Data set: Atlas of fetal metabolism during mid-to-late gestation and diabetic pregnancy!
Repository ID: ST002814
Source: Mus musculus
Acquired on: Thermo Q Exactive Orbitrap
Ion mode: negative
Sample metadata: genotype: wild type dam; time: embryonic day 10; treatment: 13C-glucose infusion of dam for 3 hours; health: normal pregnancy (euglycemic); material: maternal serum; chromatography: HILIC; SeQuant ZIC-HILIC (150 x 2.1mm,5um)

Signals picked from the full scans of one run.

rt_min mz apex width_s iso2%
3.56 212.0335 8.2e4 23 -
3.56 211.9666 7.7e4 16 -
3.56 215.0658 3.9e4 61 -
3.56 434.0374 3.8e4 16 -
3.56 392.0667 2.3e4 45 -
3.56 449.1027 2.1e4 32 -
3.56 309.0967 1.9e4 32 -
3.56 269.0781 1.9e4 52 -
3.56 86.0231 1.5e4 45 -
3.56 265.0565 1.5e4 16 -
3.62 90.0172 1.1e5 29 -
3.62 456.0195 3.2e4 19 -
3.62 400.0523 1.7e4 35 -
3.62 257.1019 1.4e4 29 -
3.62 195.0317 1.3e4 23 -
3.68 73.0279 4.4e5 32 -
3.68 165.0540 3.6e5 32 -
3.68 171.0758 2.5e5 45 -
3.68 119.0485 8.2e4 36 -
3.68 177.0389 6.7e4 42 -
3.68 443.0656 6.6e4 26 -
3.68 440.1385 4.1e4 23 -
3.68 122.0230 2.8e4 61 -
3.68 402.0117 2.5e4 16 -
3.68 479.1216 1.9e4 45 -
3.68 338.0866 1.9e4 39 -
3.68 129.9986 1.7e4 42 -
3.68 335.9004 1.6e4 32 -
3.68 112.0386 1.6e4 49 -
3.73 117.0176 5.0e5 33 -
3.73 221.0287 4.5e5 33 -
3.73 71.0122 1.8e5 64 -
3.73 149.0437 1.2e5 36 -
3.73 432.1156 6.8e4 32 -
3.73 184.9665 5.7e4 42 -
3.73 194.9044 3.9e4 83 -
3.73 121.0642 3.7e4 36 -
3.73 411.0397 2.6e4 16 -
3.73 250.9773 2.1e4 23 -
3.73 253.0180 1.9e4 16 -
3.73 325.0022 1.8e4 20 -
3.73 144.0285 1.7e4 26 -
3.73 472.9700 1.6e4 20 -
3.73 283.0670 1.6e4 23 -
3.73 155.0002 1.5e4 13 -
3.78 164.0006 4.0e5 26 7
3.78 110.9740 2.8e5 23 -
3.78 103.0653 1.6e5 13 -
3.78 103.0249 1.5e5 32 -
3.78 198.9527 9.7e4 159 -
3.78 394.9934 9.4e4 36 -
3.78 115.0019 7.1e4 23 -
3.78 336.8968 5.5e4 109 -
3.78 180.0321 5.0e4 42 -
3.78 161.0073 4.5e4 26 -
3.78 243.0108 4.1e4 29 -
3.78 210.9845 3.2e4 26 -
3.78 130.0646 2.5e4 29 -
3.78 146.0522 2.0e4 16 -
3.78 284.9397 1.9e4 13 -
3.78 152.9789 1.7e4 16 -
3.78 403.0626 1.5e4 16 -
3.83 174.0543 2.6e5 32 -
3.83 103.0100 2.1e5 32 -
3.83 189.0024 1.3e5 29 -
3.83 258.9198 9.7e4 153 -
3.83 256.1541 3.2e4 16 -
3.83 257.9233 3.0e4 141 -
3.83 402.9792 2.7e4 33 -
3.83 202.0707 2.7e4 52 -
3.83 275.9338 2.2e4 61 -
3.83 480.1381 2.0e4 26 -
3.83 281.0974 2.0e4 45 -
3.83 172.0389 1.8e4 26 -
3.83 544.9964 1.7e4 23 -
3.83 394.0905 1.6e4 16 -
3.83 240.0976 1.5e4 23 -
3.83 280.9015 1.4e4 55 -
3.83 240.1420 1.3e4 23 -
3.89 103.0266 3.9e5 22 -
3.89 130.0492 3.8e5 45 -
3.89 185.0118 2.5e5 42 -
3.89 371.0323 2.3e5 45 -
3.89 181.0255 1.8e5 51 -
3.89 72.9915 1.6e5 32 -
3.89 103.0479 1.6e5 16 -
3.89 103.0236 1.2e5 16 -
3.89 147.0645 1.0e5 45 -
3.89 353.0319 9.1e4 26 -
3.89 175.0598 8.1e4 29 -
3.89 276.9302 6.9e4 108 -
3.89 103.0534 6.5e4 48 -
3.89 225.1117 5.1e4 48 -
3.89 189.0652 4.0e4 22 -
3.89 220.9347 3.8e4 99 -
3.89 166.0754 3.6e4 178 -
3.89 341.0863 3.1e4 71 -
3.89 166.0294 3.0e4 162 -
3.89 354.9906 2.8e4 32 -
3.89 215.1273 2.5e4 55 -
